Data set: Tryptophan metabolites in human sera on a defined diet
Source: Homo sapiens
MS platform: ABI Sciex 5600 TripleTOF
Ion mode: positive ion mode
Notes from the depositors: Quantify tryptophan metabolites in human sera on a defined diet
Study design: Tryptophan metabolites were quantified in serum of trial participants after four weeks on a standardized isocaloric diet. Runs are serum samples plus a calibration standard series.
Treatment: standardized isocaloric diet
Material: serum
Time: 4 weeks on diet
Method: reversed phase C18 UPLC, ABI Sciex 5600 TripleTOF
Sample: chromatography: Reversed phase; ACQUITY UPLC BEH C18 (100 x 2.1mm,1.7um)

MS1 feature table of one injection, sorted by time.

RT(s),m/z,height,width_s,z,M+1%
140,141.067,1.1e2,14,-,-
140,255.259,9.4e1,57,-,-
140,171.014,8.3e1,53,-,-
140,215.993,7.1e1,18,-,-
140,372.147,6.1e1,21,-,-
143,183.131,5.5e2,9,-,-
143,101.067,3.4e2,14,-,-
143,218.010,1.9e2,14,-,-
143,83.055,1.3e2,11,-,-
143,153.069,1.1e2,46,-,-
143,230.126,9.1e1,46,-,-
143,139.051,7.8e1,34,-,-
143,327.121,5.0e1,23,-,-
143,188.112,4.3e1,18,-,-
143,114.074,4.3e1,16,-,-
145,195.139,6.9e1,32,-,-
145,125.108,6.5e1,21,-,-
145,169.923,5.4e1,30,-,-
147,139.088,1.9e2,25,-,-
147,111.090,8.0e1,32,-,-
147,97.072,5.8e1,14,-,-
150,223.132,6.9e2,9,-,-
150,195.932,3.8e2,37,1,19
150,241.278,2.9e2,11,-,-
150,384.349,2.6e2,18,-,-
150,123.066,2.3e2,37,-,-
150,293.886,2.2e2,11,-,-
150,236.964,2.2e2,64,-,-
150,110.018,1.6e2,25,-,-
150,355.149,1.6e2,9,-,-
150,171.096,1.5e2,30,-,-
150,141.081,1.4e2,18,-,-
150,135.958,1.3e2,60,-,-
150,143.047,1.3e2,83,-,-
150,167.933,1.3e2,46,-,-
150,271.293,1.2e2,30,-,-
150,138.068,1.1e2,18,-,-
150,160.978,1.1e2,16,-,-
150,258.914,1.1e2,23,-,-
150,142.978,1.0e2,25,-,-
150,129.982,9.3e1,41,-,-
150,137.076,8.8e1,9,-,-
150,158.017,8.6e1,37,-,-
150,152.084,8.4e1,30,-,-
150,108.090,7.4e1,25,-,-
150,114.066,7.3e1,9,-,-
150,115.096,7.3e1,39,-,-
150,121.112,7.2e1,28,-,-
150,170.112,6.8e1,39,-,-
150,118.949,6.7e1,21,-,-
150,182.080,6.6e1,34,-,-
150,111.017,6.5e1,16,-,-
150,122.091,5.4e1,16,-,-
152,55.937,1.9e2,39,-,-
152,59.052,1.6e2,37,-,-
152,64.001,1.5e2,44,-,-
152,69.049,1.3e2,34,-,-
152,171.081,6.6e1,14,-,-
154,97.975,5.0e2,18,-,-
154,143.972,4.7e2,34,-,-
154,99.977,2.6e2,44,-,-
154,141.001,1.9e2,46,-,-
154,175.995,1.8e2,23,-,-
154,141.177,1.4e2,21,-,-
154,87.950,1.3e2,14,-,-
154,234.117,1.1e2,32,-,-
154,102.021,1.1e2,21,-,-
154,111.973,9.4e1,18,-,-
154,140.000,8.8e1,51,-,-
154,197.926,8.3e1,14,-,-
154,172.994,7.8e1,16,-,-
154,108.053,6.9e1,57,-,-
157,220.134,4.6e2,16,-,-
157,141.972,4.1e2,32,-,-
157,203.074,1.9e2,55,-,-
157,369.393,1.1e2,28,-,-
157,147.127,1.1e2,25,-,-
157,195.142,1.0e2,16,-,-
157,218.950,6.6e1,28,-,-
157,125.997,5.5e1,28,-,-
157,70.070,4.9e1,74,-,-
157,146.946,3.9e1,25,-,-
157,76.044,3.5e1,28,-,-
159,91.061,3.4e2,9,-,-
159,186.131,2.0e2,11,-,-
159,99.123,1.4e2,18,-,-
159,275.917,1.2e2,16,-,-
159,158.135,9.1e1,30,-,-
161,185.101,5.4e2,11,-,-
161,157.981,1.9e2,32,-,-
161,220.204,1.5e2,23,-,-
161,233.122,1.5e2,9,-,-
161,199.127,1.5e2,25,-,-
161,121.074,1.3e2,18,-,-
161,145.968,1.3e2,62,-,-
161,355.112,1.3e2,25,-,-
161,188.081,9.4e1,18,-,-
161,200.150,7.6e1,14,-,-
161,132.015,7.3e1,18,-,-
161,163.127,6.4e1,37,-,-
